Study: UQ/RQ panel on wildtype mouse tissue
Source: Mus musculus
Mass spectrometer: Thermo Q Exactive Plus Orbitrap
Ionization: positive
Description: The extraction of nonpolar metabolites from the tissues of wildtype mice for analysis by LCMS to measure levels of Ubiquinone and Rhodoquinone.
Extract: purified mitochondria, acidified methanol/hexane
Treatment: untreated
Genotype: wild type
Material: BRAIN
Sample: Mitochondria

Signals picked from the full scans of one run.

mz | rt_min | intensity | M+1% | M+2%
726.482 | 4.46 | 3.5e5 | - | -
710.452 | 4.46 | 1.8e5 | - | -
623.383 | 4.46 | 1.7e5 | 39 | -
703.409 | 4.46 | 1.5e5 | - | -
649.402 | 4.47 | 1.7e6 | 43 | 10
694.459 | 4.47 | 3.8e5 | 49 | -
609.596 | 4.47 | 1.6e5 | - | -
760.630 | 4.49 | 5.0e6 | 48 | -
855.742 | 4.49 | 1.1e6 | 49 | -
666.427 | 4.49 | 4.5e5 | - | -
663.451 | 4.49 | 3.9e5 | - | -
644.506 | 4.49 | 3.8e5 | - | -
672.539 | 4.49 | 3.7e5 | 50 | -
897.738 | 4.49 | 1.8e5 | - | -
722.493 | 4.49 | 1.6e5 | 58 | -
774.596 | 4.49 | 1.5e5 | - | -
810.682 | 4.50 | 6.5e7 | 53 | 16
765.586 | 4.50 | 1.6e6 | - | -
810.365 | 4.50 | 5.0e5 | 57 | -
739.573 | 4.50 | 4.3e5 | - | -
810.431 | 4.50 | 2.9e5 | 97 | -
758.576 | 4.50 | 1.8e5 | - | -
871.741 | 4.50 | 1.7e5 | - | -
810.275 | 4.50 | 1.6e5 | - | -
625.575 | 4.50 | 1.4e5 | - | -
832.662 | 4.50 | 5.3e7 | 54 | -
792.672 | 4.50 | 2.5e7 | 53 | 16
848.649 | 4.50 | 1.2e7 | 55 | -
630.618 | 4.50 | 8.0e6 | 47 | 13
826.676 | 4.50 | 4.9e6 | 51 | -
808.674 | 4.50 | 4.7e6 | 45 | -
648.629 | 4.50 | 3.7e6 | 47 | -
604.604 | 4.50 | 1.4e6 | 31 | -
612.608 | 4.50 | 1.1e6 | 46 | -
864.634 | 4.50 | 9.5e5 | 48 | 46
685.391 | 4.50 | 8.3e5 | 16 | 14
641.365 | 4.50 | 7.5e5 | 30 | -
853.639 | 4.50 | 7.2e5 | - | -
729.419 | 4.50 | 5.2e5 | 56 | -
810.998 | 4.50 | 4.2e5 | - | -
614.621 | 4.50 | 4.2e5 | - | -
832.336 | 4.50 | 3.7e5 | 39 | -
832.992 | 4.50 | 3.6e5 | - | -
832.401 | 4.50 | 3.4e5 | - | -
773.446 | 4.50 | 3.4e5 | - | -
686.388 | 4.50 | 2.8e5 | 42 | -
628.612 | 4.50 | 2.5e5 | - | -
898.735 | 4.50 | 1.9e5 | - | -
756.597 | 4.50 | 1.8e5 | - | -
924.746 | 4.50 | 1.8e5 | - | -
625.396 | 4.50 | 1.7e5 | - | -
922.726 | 4.50 | 1.7e5 | - | -
784.667 | 4.52 | 1.0e7 | 50 | -
806.658 | 4.52 | 7.4e6 | - | -
766.659 | 4.52 | 3.8e6 | 52 | 15
783.663 | 4.52 | 3.4e6 | - | -
622.611 | 4.52 | 6.8e5 | 30 | -
664.623 | 4.52 | 4.2e5 | 47 | -
903.574 | 4.52 | 3.8e5 | - | -
602.591 | 4.52 | 3.2e5 | - | -
902.587 | 4.52 | 1.8e5 | - | -
836.658 | 4.52 | 1.5e7 | 51 | 16
814.677 | 4.52 | 1.1e7 | 51 | 16
796.677 | 4.52 | 9.6e6 | 51 | 18
800.662 | 4.52 | 7.2e6 | 50 | 55
807.592 | 4.52 | 6.8e6 | - | -
634.615 | 4.52 | 2.4e6 | 43 | 13
620.598 | 4.52 | 1.8e6 | 44 | -
728.560 | 4.52 | 1.5e6 | 41 | 26
646.615 | 4.52 | 1.1e6 | 47 | -
752.557 | 4.52 | 9.9e5 | 64 | -
840.694 | 4.52 | 8.3e5 | 57 | 20
652.626 | 4.52 | 7.2e5 | 48 | -
640.624 | 4.52 | 6.2e5 | 44 | -
616.601 | 4.52 | 5.1e5 | 50 | 28
638.607 | 4.52 | 4.9e5 | - | -
818.655 | 4.52 | 3.5e5 | - | -
907.570 | 4.52 | 3.3e5 | - | -
906.565 | 4.52 | 3.0e5 | - | -
666.634 | 4.52 | 3.0e5 | - | -
905.576 | 4.52 | 2.4e5 | - | -
667.643 | 4.52 | 2.1e5 | - | -
738.502 | 4.52 | 1.8e5 | - | -
843.143 | 4.52 | 1.5e5 | - | -
843.624 | 4.52 | 1.4e5 | - | -
790.646 | 4.52 | 1.4e5 | - | -
822.641 | 4.53 | 9.7e6 | 52 | -
834.676 | 4.53 | 8.5e6 | 24 | -
781.580 | 4.53 | 7.2e6 | - | -
850.667 | 4.53 | 3.9e6 | 47 | -
776.635 | 4.53 | 2.9e6 | 46 | -
828.688 | 4.53 | 2.8e6 | 43 | -
813.695 | 4.53 | 2.6e6 | - | -
658.535 | 4.53 | 2.5e6 | 49 | 19
900.742 | 4.53 | 1.4e6 | 57 | 19
862.670 | 4.53 | 1.1e6 | 60 | -
852.648 | 4.53 | 9.5e5 | - | -
650.643 | 4.53 | 9.3e5 | 40 | -
830.656 | 4.53 | 6.7e5 | - | -
605.534 | 4.53 | 6.6e5 | - | -
754.572 | 4.53 | 6.6e5 | - | -
779.585 | 4.53 | 5.2e5 | - | -
768.546 | 4.53 | 4.8e5 | - | -
926.764 | 4.53 | 4.3e5 | - | -
874.734 | 4.53 | 4.1e5 | 61 | -
740.491 | 4.53 | 4.1e5 | - | -
762.607 | 4.53 | 3.9e5 | - | -
702.546 | 4.53 | 3.7e5 | 51 | 38
642.515 | 4.53 | 3.1e5 | - | -
867.648 | 4.53 | 2.3e5 | - | -
655.568 | 4.53 | 1.9e5 | - | -
692.507 | 4.53 | 1.8e5 | - | -
717.424 | 4.53 | 1.8e5 | 35 | -
601.528 | 4.53 | 1.6e5 | - | -
786.686 | 4.54 | 1.4e6 | - | -
734.569 | 4.54 | 7.0e5 | - | -
684.552 | 4.54 | 5.3e5 | 54 | 110
864.644 | 4.54 | 4.7e5 | - | -
746.581 | 4.54 | 4.1e5 | 47 | -
691.513 | 4.54 | 3.9e5 | - | -
789.631 | 4.54 | 3.3e5 | - | -
761.590 | 4.54 | 3.0e5 | - | -
888.633 | 4.54 | 2.6e5 | 68 | -
712.470 | 4.54 | 2.0e5 | - | -
615.582 | 4.54 | 1.9e5 | - | -
720.565 | 4.54 | 1.8e5 | - | -
846.678 | 4.55 | 2.3e6 | 54 | -
744.563 | 4.55 | 3.1e5 | 54 | -
705.528 | 4.55 | 2.7e5 | - | -
758.571 | 4.55 | 2.6e5 | 72 | -
644.491 | 4.55 | 2.5e5 | - | -
708.504 | 4.55 | 2.5e5 | - | -
877.695 | 4.55 | 2.4e5 | - | -
644.634 | 4.55 | 2.0e5 | - | -
922.712 | 4.55 | 2.0e5 | - | -
757.612 | 4.55 | 1.7e5 | - | -
944.687 | 4.55 | 1.4e5 | 79 | -
607.391 | 4.56 | 2.2e6 | 44 | -
624.418 | 4.56 | 7.8e5 | - | -
652.451 | 4.56 | 6.4e5 | 45 | -
700.575 | 4.56 | 4.8e5 | 51 | -
680.476 | 4.56 | 4.6e5 | 47 | -
714.588 | 4.56 | 2.5e5 | 63 | -
624.622 | 4.56 | 1.7e5 | - | -
631.499 | 4.57 | 4.0e5 | - | -
641.474 | 4.57 | 1.8e5 | - | -
611.613 | 4.58 | 4.2e5 | - | -
696.474 | 4.58 | 2.5e5 | 41 | -
639.647 | 4.58 | 1.5e5 | - | -
820.664 | 4.59 | 8.7e5 | 51 | -
604.509 | 4.59 | 3.2e5 | 41 | -
852.680 | 4.60 | 4.5e5 | 27 | -
793.612 | 4.60 | 3.0e5 | - | -
647.460 | 4.62 | 1.5e6 | 47 | 12
939.825 | 4.62 | 3.6e5 | 65 | -
767.602 | 4.62 | 3.5e5 | 53 | -
961.803 | 4.62 | 1.8e5 | 57 | 31
692.515 | 4.62 | 1.6e5 | - | -
686.557 | 4.66 | 2.8e5 | 48 | -
902.693 | 4.66 | 2.1e5 | - | -
618.561 | 4.69 | 1.5e5 | 46 | -
696.474 | 4.70 | 4.1e5 | 45 | -
924.270 | 4.70 | 3.2e5 | 88 | 87
625.478 | 4.70 | 1.6e5 | 44 | -
623.386 | 4.70 | 2.6e6 | 40 | 11
724.507 | 4.70 | 3.2e5 | 46 | -
614.625 | 4.70 | 2.7e5 | - | -
906.719 | 4.70 | 1.7e5 | - | -
752.530 | 4.71 | 4.3e5 | 35 | -
975.770 | 4.71 | 2.5e5 | - | -
721.504 | 4.71 | 1.7e5 | - | -
774.567 | 4.71 | 1.5e5 | - | -
685.434 | 4.72 | 3.5e6 | 45 | 10
701.408 | 4.72 | 3.3e6 | 48 | 19
812.696 | 4.72 | 2.1e6 | 55 | -
794.692 | 4.72 | 7.9e5 | 64 | -
792.598 | 4.72 | 7.0e5 | 56 | -
762.556 | 4.72 | 6.5e5 | 52 | -
632.636 | 4.72 | 3.1e5 | 40 | -
764.568 | 4.72 | 2.8e5 | 45 | -
807.404 | 4.72 | 2.5e5 | 60 | -
680.724 | 4.72 | 2.3e5 | 56 | -
806.405 | 4.72 | 1.6e5 | - | -
663.454 | 4.73 | 1.3e8 | 46 | 11
680.479 | 4.73 | 3.8e7 | 48 | 12
736.542 | 4.73 | 6.2e6 | 51 | 14
607.391 | 4.73 | 4.6e6 | 42 | 9
663.220 | 4.73 | 8.8e5 | 48 | 9
663.688 | 4.73 | 8.7e5 | 46 | -
663.153 | 4.73 | 3.1e5 | 49 | -
663.756 | 4.73 | 2.9e5 | 45 | -
680.234 | 4.73 | 2.3e5 | 54 | -
732.941 | 4.73 | 1.6e5 | 63 | -
663.088 | 4.73 | 1.5e5 | - | -
708.510 | 4.74 | 1.3e7 | 49 | 13
726.459 | 4.74 | 6.5e5 | 46 | -
722.514 | 4.74 | 3.7e5 | 50 | -
830.704 | 4.74 | 3.3e5 | - | -
976.770 | 4.74 | 1.8e5 | 47 | -
824.692 | 4.74 | 1.7e5 | 50 | 54
